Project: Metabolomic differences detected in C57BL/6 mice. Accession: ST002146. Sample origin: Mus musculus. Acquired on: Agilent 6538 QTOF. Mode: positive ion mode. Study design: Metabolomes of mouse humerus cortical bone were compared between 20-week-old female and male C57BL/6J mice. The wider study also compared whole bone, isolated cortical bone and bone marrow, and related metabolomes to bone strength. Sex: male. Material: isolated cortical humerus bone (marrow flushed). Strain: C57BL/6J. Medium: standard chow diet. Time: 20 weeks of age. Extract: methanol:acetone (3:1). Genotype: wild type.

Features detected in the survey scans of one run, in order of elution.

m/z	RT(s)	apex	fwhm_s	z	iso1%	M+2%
720.123	86	3.6e3	11	-	-	-
675.326	86	3.0e3	16	-	-	-
857.130	86	2.9e3	11	-	-	-
372.044	86	2.6e3	16	-	-	-
627.082	86	2.2e3	11	-	-	-
896.619	86	1.9e3	7	-	-	-
854.570	87	7.6e3	16	1	54	-
229.101	87	5.1e3	8	-	-	-
742.108	87	5.0e3	11	-	-	-
498.014	87	3.4e3	15	-	-	-
630.343	87	2.6e3	12	-	-	-
365.166	87	2.6e3	14	-	-	-
592.086	87	2.3e3	8	-	-	-
231.969	87	1.6e3	15	-	-	-
861.487	89	9.4e3	19	1	54	23
341.113	89	7.3e3	15	-	-	-
343.042	89	3.8e3	14	-	-	-
157.136	89	3.3e3	10	-	-	-
216.140	89	3.1e3	19	-	-	-
706.108	89	3.1e3	14	-	-	-
254.000	89	3.0e3	23	-	-	-
348.163	89	2.9e3	18	-	-	-
552.073	89	2.7e3	14	-	-	-
740.526	89	2.5e3	14	-	-	-
576.033	89	2.2e3	14	-	-	-
691.454	89	2.1e3	14	-	-	-
214.248	89	2.1e3	31	-	-	-
476.057	90	6.7e3	14	-	-	-
765.539	90	4.4e3	8	-	-	-
241.996	90	4.0e3	27	-	-	-
410.008	90	3.8e3	16	-	-	-
741.464	90	3.2e3	10	-	-	-
281.057	90	2.9e3	33	-	-	-
240.176	91	8.4e3	14	-	-	-
591.080	91	6.6e3	14	-	-	-
763.376	91	5.3e3	8	-	-	-
449.279	91	5.2e3	35	-	-	-
525.038	91	4.3e3	16	-	-	-
401.051	91	3.8e3	20	-	-	-
393.019	91	2.8e3	15	-	-	-
461.009	91	2.1e3	11	-	-	-
331.204	91	2.0e3	57	-	-	-
620.082	91	1.9e3	15	-	-	-
414.266	93	8.4e3	20	-	-	-
469.056	93	6.6e3	18	-	-	-
425.009	93	3.8e3	26	-	-	-
849.408	93	2.4e3	7	-	-	-
505.054	93	2.3e3	11	-	-	-
614.069	93	2.3e3	14	-	-	-
358.235	93	2.1e3	15	-	-	-
532.323	94	5.4e3	20	-	-	-
354.034	94	4.5e3	25	-	-	-
508.045	94	3.0e3	16	-	-	-
808.572	94	2.9e3	19	-	-	-
439.010	94	1.9e3	8	-	-	-
499.046	94	1.9e3	12	-	-	-
513.058	94	1.7e3	8	-	-	-
774.582	94	1.4e3	11	-	-	-
101.058	95	3.4e3	14	-	-	-
504.297	95	3.3e3	22	-	-	-
286.023	95	3.0e3	16	-	-	-
557.283	95	1.9e3	7	-	-	-
906.519	95	1.9e3	15	-	-	-
291.050	97	4.5e3	29	-	-	-
279.078	97	3.6e3	30	-	-	-
792.553	97	3.0e3	23	-	-	-
787.450	97	2.9e3	16	1	51	-
170.114	97	2.7e3	34	-	-	-
191.024	97	2.6e3	38	-	-	-
768.525	97	2.5e3	18	-	-	-
167.026	97	2.3e3	15	-	-	-
226.100	98	6.9e3	15	-	-	-
357.025	98	4.0e3	27	-	-	-
258.985	98	3.8e3	33	-	-	-
309.985	98	3.3e3	26	-	-	-
898.599	98	2.9e3	22	1	61	-
775.434	100	4.2e3	25	1	35	-
785.490	100	3.6e3	15	1	42	-
799.529	100	2.3e3	7	-	-	-
510.250	101	3.0e3	15	-	-	-
109.081	101	1.7e3	14	-	-	-
483.186	101	1.4e3	10	-	-	-
361.137	101	1.3e3	10	-	-	-
463.049	102	4.9e3	26	-	-	-
905.515	102	3.8e3	23	-	-	-
743.444	102	1.5e3	8	-	-	-
522.038	102	1.3e3	11	-	-	-
704.511	104	4.3e3	14	-	-	-
732.542	104	3.7e3	12	-	-	-
842.434	104	3.5e3	10	-	-	-
265.065	104	3.3e3	8	-	-	-
799.539	104	3.0e3	15	-	-	-
317.153	104	2.6e3	23	-	-	-
893.436	104	2.5e3	11	-	-	-
485.030	104	2.5e3	22	-	-	-
246.136	104	2.3e3	26	-	-	-
443.005	104	2.0e3	19	-	-	-
430.259	105	5.8e3	27	-	-	-
438.194	105	5.1e3	23	-	-	-
458.287	105	4.0e3	20	1	38	-
